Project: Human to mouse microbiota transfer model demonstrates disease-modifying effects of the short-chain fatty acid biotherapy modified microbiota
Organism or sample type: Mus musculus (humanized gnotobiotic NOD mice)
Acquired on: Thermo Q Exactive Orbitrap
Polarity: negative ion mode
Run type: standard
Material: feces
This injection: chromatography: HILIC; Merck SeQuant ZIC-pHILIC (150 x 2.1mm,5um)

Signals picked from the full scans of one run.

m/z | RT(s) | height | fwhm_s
106.0409 | 19 | 7.4e5 | 8
106.0409 | 36 | 8.0e5 | 4
109.0406 | 36 | 4.6e5 | 4
107.0362 | 36 | 3.3e5 | 4
132.0566 | 36 | 3.2e5 | 4
121.0518 | 36 | 3.2e5 | 4
136.0515 | 36 | 2.9e5 | 4
163.0623 | 36 | 2.5e5 | 4
148.0516 | 36 | 2.5e5 | 4
106.0409 | 77 | 8.2e5 | 5
106.0409 | 102 | 6.4e5 | 7
106.0409 | 119 | 8.2e5 | 6
132.0566 | 123 | 3.4e5 | 4
163.0624 | 123 | 3.2e5 | 4
148.0516 | 123 | 3.2e5 | 4
145.0518 | 123 | 3.0e5 | 4
121.0519 | 123 | 3.0e5 | 4
109.0406 | 123 | 2.4e5 | 19
666.0591 | 183 | 3.9e5 | 20
527.2302 | 187 | 3.0e6 | 24
526.2334 | 189 | 7.4e5 | 24
872.5704 | 190 | 4.2e5 | 22
106.0409 | 192 | 2.4e6 | 4
163.0619 | 192 | 1.1e6 | 4
107.0362 | 192 | 1.1e6 | 5
109.0406 | 192 | 9.9e5 | 4
136.0515 | 192 | 7.5e5 | 5
132.0566 | 192 | 7.1e5 | 5
145.0517 | 192 | 5.6e5 | 4
124.0514 | 192 | 5.2e5 | 6
120.0566 | 192 | 4.1e5 | 6
123.0563 | 192 | 3.7e5 | 5
171.0670 | 192 | 3.2e5 | 5
421.2260 | 192 | 3.1e5 | 18
157.0512 | 192 | 2.8e5 | 4
91.0299 | 192 | 2.6e5 | 4
461.1155 | 192 | 2.4e5 | 17
137.0355 | 192 | 2.3e5 | 6
459.3262 | 194 | 4.4e5 | 23
298.0470 | 195 | 6.4e5 | 31
